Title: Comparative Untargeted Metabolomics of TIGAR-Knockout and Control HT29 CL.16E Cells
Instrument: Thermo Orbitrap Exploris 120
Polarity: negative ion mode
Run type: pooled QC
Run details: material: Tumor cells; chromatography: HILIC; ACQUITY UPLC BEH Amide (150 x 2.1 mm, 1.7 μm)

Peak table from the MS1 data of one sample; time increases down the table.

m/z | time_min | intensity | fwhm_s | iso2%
286.978 | 4.08 | 8.3e5 | 7 | -
396.018 | 4.08 | 8.0e5 | 6 | -
250.025 | 4.08 | 7.3e5 | 4 | -
342.024 | 4.08 | 5.2e5 | 3 | -
119.976 | 4.09 | 8.1e5 | 6 | -
389.112 | 4.09 | 5.4e5 | 5 | -
271.004 | 4.09 | 5.9e6 | 7 | -
125.011 | 4.09 | 3.8e6 | 2 | -
200.030 | 4.09 | 2.0e6 | 2 | -
290.045 | 4.09 | 8.8e5 | 4 | -
414.075 | 4.09 | 8.5e5 | 7 | -
487.142 | 4.09 | 5.9e5 | 8 | -
76.970 | 4.09 | 6.1e6 | 4 | -
112.961 | 4.09 | 2.1e6 | 8 | -
260.047 | 4.09 | 9.7e5 | 4 | -
646.116 | 4.09 | 6.9e5 | 4 | -
89.024 | 4.10 | 1.3e6 | 2 | -
125.004 | 4.10 | 1.2e6 | 3 | -
173.082 | 4.10 | 6.0e5 | 2 | -
434.097 | 4.11 | 1.0e6 | 5 | -
212.068 | 4.11 | 1.3e6 | 5 | -
162.958 | 4.12 | 5.5e6 | 6 | -
262.093 | 4.12 | 2.9e6 | 9 | -
298.070 | 4.12 | 6.3e6 | 4 | -
325.089 | 4.12 | 2.6e6 | 8 | -
195.051 | 4.12 | 1.2e6 | 2 | -
163.025 | 4.12 | 7.3e5 | 5 | -
460.142 | 4.12 | 5.8e5 | 8 | -
265.094 | 4.12 | 5.5e5 | 1 | -
300.067 | 4.13 | 2.2e6 | 4 | -
218.103 | 4.13 | 5.3e5 | 4 | -
101.061 | 4.13 | 2.9e6 | 1 | -
89.024 | 4.13 | 1.4e6 | 16 | -
76.970 | 4.14 | 6.2e6 | 3 | -
316.097 | 4.14 | 1.2e6 | 2 | -
299.073 | 4.14 | 6.7e5 | 4 | -
129.019 | 4.14 | 5.5e5 | 4 | -
515.681 | 4.14 | 5.4e5 | 4 | -
240.018 | 4.14 | 1.3e6 | 2 | -
213.017 | 4.15 | 4.1e6 | 4 | -
231.028 | 4.15 | 1.5e6 | 4 | -
146.046 | 4.15 | 7.8e5 | 3 | -
316.061 | 4.15 | 5.4e5 | 2 | -
76.970 | 4.16 | 6.4e6 | 2 | -
119.017 | 4.16 | 5.3e6 | 6 | -
143.046 | 4.16 | 5.1e6 | 1 | -
162.958 | 4.16 | 5.1e6 | 2 | -
242.078 | 4.16 | 7.1e5 | 2 | -
514.673 | 4.16 | 1.0e6 | 5 | -
296.074 | 4.17 | 1.0e6 | 3 | -
152.996 | 4.17 | 6.4e5 | 3 | -
508.144 | 4.17 | 5.6e5 | 2 | -
100.004 | 4.17 | 5.1e5 | 8 | -
517.118 | 4.17 | 5.1e5 | 2 | -
479.128 | 4.17 | 2.8e6 | 2 | -
321.040 | 4.18 | 2.4e6 | 6 | -
112.961 | 4.18 | 2.3e6 | 2 | -
271.052 | 4.18 | 2.1e6 | 3 | -
501.665 | 4.18 | 1.7e6 | 4 | -
392.039 | 4.18 | 7.0e5 | 2 | -
269.055 | 4.18 | 6.2e6 | 3 | -
290.045 | 4.18 | 2.9e6 | 2 | -
302.045 | 4.18 | 2.7e6 | 5 | -
286.050 | 4.18 | 6.7e5 | 3 | -
270.073 | 4.18 | 6.2e5 | 2 | -
303.029 | 4.18 | 2.3e6 | 6 | -
252.063 | 4.18 | 6.6e5 | 3 | -
125.036 | 4.18 | 6.1e5 | 3 | -
500.657 | 4.18 | 5.8e5 | 5 | -
226.083 | 4.18 | 5.7e5 | 3 | -
158.009 | 4.18 | 5.6e5 | 3 | -
79.957 | 4.19 | 9.0e5 | 2 | -
80.965 | 4.19 | 6.1e5 | 16 | -
194.997 | 4.19 | 1.3e6 | 2 | -
76.970 | 4.20 | 5.7e6 | 1 | -
271.004 | 4.20 | 3.9e6 | 4 | -
376.081 | 4.20 | 1.6e6 | 7 | 6
249.022 | 4.20 | 1.3e6 | 3 | -
499.051 | 4.20 | 9.8e5 | 2 | 24
241.012 | 4.20 | 7.1e5 | 2 | -
521.033 | 4.20 | 6.0e5 | 3 | -
418.000 | 4.20 | 5.2e5 | 4 | -
286.978 | 4.20 | 5.2e5 | 4 | -
379.099 | 4.20 | 5.8e5 | 2 | -
332.992 | 4.22 | 1.1e6 | 2 | -
487.649 | 4.22 | 6.4e5 | 4 | -
292.011 | 4.22 | 6.0e5 | 3 | -
152.986 | 4.22 | 5.9e5 | 2 | -
164.955 | 4.23 | 2.1e6 | 31 | -
408.114 | 4.23 | 5.0e5 | 4 | -
71.014 | 4.23 | 1.6e6 | 2 | -
175.025 | 4.23 | 1.0e6 | 2 | -
115.004 | 4.23 | 8.9e5 | 3 | -
351.061 | 4.23 | 7.9e5 | 2 | -
515.102 | 4.24 | 1.2e6 | 4 | -
161.045 | 4.24 | 1.1e6 | 1 | -
198.033 | 4.25 | 4.2e6 | 16 | -
162.958 | 4.25 | 5.6e6 | 7 | -
137.941 | 4.25 | 1.2e6 | 36 | -
298.070 | 4.25 | 5.6e5 | 2 | 57
112.961 | 4.26 | 2.0e6 | 4 | -
165.040 | 4.26 | 1.1e6 | 4 | -
164.072 | 4.26 | 8.5e5 | 4 | -
161.046 | 4.26 | 2.6e6 | 2 | -
99.045 | 4.26 | 5.4e5 | 2 | -
172.958 | 4.27 | 1.1e6 | 4 | -
319.024 | 4.27 | 5.2e5 | 10 | -
195.051 | 4.27 | 1.8e6 | 3 | -
426.012 | 4.27 | 2.3e6 | 2 | 4
119.017 | 4.28 | 5.4e6 | 14 | -
103.004 | 4.29 | 6.9e5 | 1 | -
164.955 | 4.30 | 1.4e6 | 2 | -
200.129 | 4.30 | 1.4e6 | 3 | -
195.051 | 4.31 | 1.6e6 | 2 | -
243.062 | 4.31 | 6.8e5 | 3 | -
162.958 | 4.31 | 5.8e6 | 7 | -
103.004 | 4.31 | 1.8e6 | 2 | -
252.063 | 4.31 | 1.7e6 | 4 | -
87.045 | 4.32 | 9.0e5 | 4 | -
130.087 | 4.33 | 1.1e6 | 1 | -
290.088 | 4.34 | 2.4e6 | 2 | -
213.017 | 4.34 | 1.4e6 | 7 | -
129.997 | 4.34 | 5.0e5 | 3 | -
173.003 | 4.34 | 2.1e6 | 3 | 6
293.045 | 4.34 | 9.1e5 | 8 | -
353.146 | 4.34 | 9.0e5 | 14 | -
100.004 | 4.34 | 5.2e5 | 6 | -
533.113 | 4.35 | 1.8e6 | 2 | 9
289.068 | 4.35 | 1.7e6 | 8 | 15
124.007 | 4.36 | 5.0e6 | 1 | -
258.075 | 4.36 | 3.3e6 | 2 | 34
298.070 | 4.36 | 5.2e5 | 2 | -
222.098 | 4.37 | 2.9e6 | 3 | -
265.083 | 4.37 | 7.8e5 | 3 | -
166.018 | 4.37 | 1.7e6 | 2 | -
134.047 | 4.38 | 8.1e5 | 8 | -
259.040 | 4.38 | 5.3e5 | 4 | -
257.043 | 4.38 | 1.1e6 | 4 | -
221.067 | 4.38 | 5.4e5 | 4 | -
163.025 | 4.39 | 1.4e6 | 6 | -
193.035 | 4.40 | 2.9e6 | 6 | -
101.024 | 4.40 | 2.1e6 | 4 | -
194.906 | 4.40 | 2.0e6 | 8 | -
71.014 | 4.41 | 4.4e6 | 3 | -
124.007 | 4.41 | 2.4e6 | 3 | -
256.059 | 4.41 | 1.1e6 | 6 | -
119.017 | 4.41 | 5.5e6 | 5 | -
115.004 | 4.41 | 4.1e6 | 2 | -
95.980 | 4.41 | 8.7e5 | 9 | -
196.994 | 4.41 | 7.8e5 | 10 | -
116.929 | 4.41 | 1.3e6 | 10 | -
168.981 | 4.41 | 1.1e6 | 1 | -
72.993 | 4.41 | 8.9e5 | 8 | -
336.033 | 4.42 | 1.4e6 | 4 | 11
243.062 | 4.42 | 8.0e5 | 2 | -
215.033 | 4.43 | 4.1e6 | 3 | 33
179.056 | 4.43 | 2.6e6 | 3 | -
200.129 | 4.43 | 1.1e6 | 2 | -
218.067 | 4.43 | 4.0e6 | 2 | -
89.024 | 4.43 | 2.5e6 | 3 | -
168.981 | 4.43 | 1.9e6 | 2 | -
367.105 | 4.43 | 9.1e5 | 2 | -
324.051 | 4.43 | 5.3e5 | 8 | -
245.114 | 4.43 | 5.1e5 | 3 | -
113.024 | 4.44 | 8.8e5 | 7 | -
200.056 | 4.45 | 2.7e6 | 3 | -
112.961 | 4.46 | 1.8e6 | 2 | -
242.103 | 4.46 | 7.3e5 | 47 | -
73.029 | 4.46 | 6.7e5 | 5 | -
284.035 | 4.46 | 1.3e6 | 2 | -
112.961 | 4.47 | 2.0e6 | 1 | -
101.024 | 4.47 | 1.6e6 | 2 | -
324.027 | 4.47 | 6.3e5 | 2 | -
584.074 | 4.47 | 6.0e5 | 4 | -
280.542 | 4.47 | 1.1e6 | 4 | -
95.980 | 4.47 | 9.8e5 | 3 | -
130.087 | 4.48 | 5.8e6 | 15 | -
87.009 | 4.48 | 1.3e6 | 5 | -
101.024 | 4.49 | 1.4e6 | 9 | -
99.009 | 4.49 | 7.9e5 | 4 | -
73.029 | 4.49 | 4.5e6 | 3 | -
200.030 | 4.49 | 1.3e6 | 4 | -
124.007 | 4.50 | 1.7e6 | 3 | -
87.009 | 4.50 | 1.5e6 | 1 | -
183.967 | 4.50 | 1.6e6 | 8 | -
196.994 | 4.50 | 8.4e5 | 4 | -
515.102 | 4.51 | 1.1e6 | 8 | -
198.033 | 4.51 | 2.7e6 | 2 | -
536.113 | 4.51 | 6.7e5 | 3 | -
211.001 | 4.51 | 6.0e5 | 23 | -
197.093 | 4.52 | 8.7e5 | 35 | -
204.051 | 4.52 | 7.8e5 | 2 | -
87.009 | 4.52 | 1.9e6 | 1 | -
318.040 | 4.53 | 1.5e6 | 10 | 5
337.054 | 4.53 | 1.4e6 | 8 | -
318.077 | 4.54 | 2.7e6 | 2 | 5
358.032 | 4.54 | 7.8e5 | 6 | -
198.033 | 4.54 | 3.0e6 | 2 | -
73.029 | 4.54 | 2.1e6 | 4 | -
124.007 | 4.54 | 1.8e6 | 5 | -
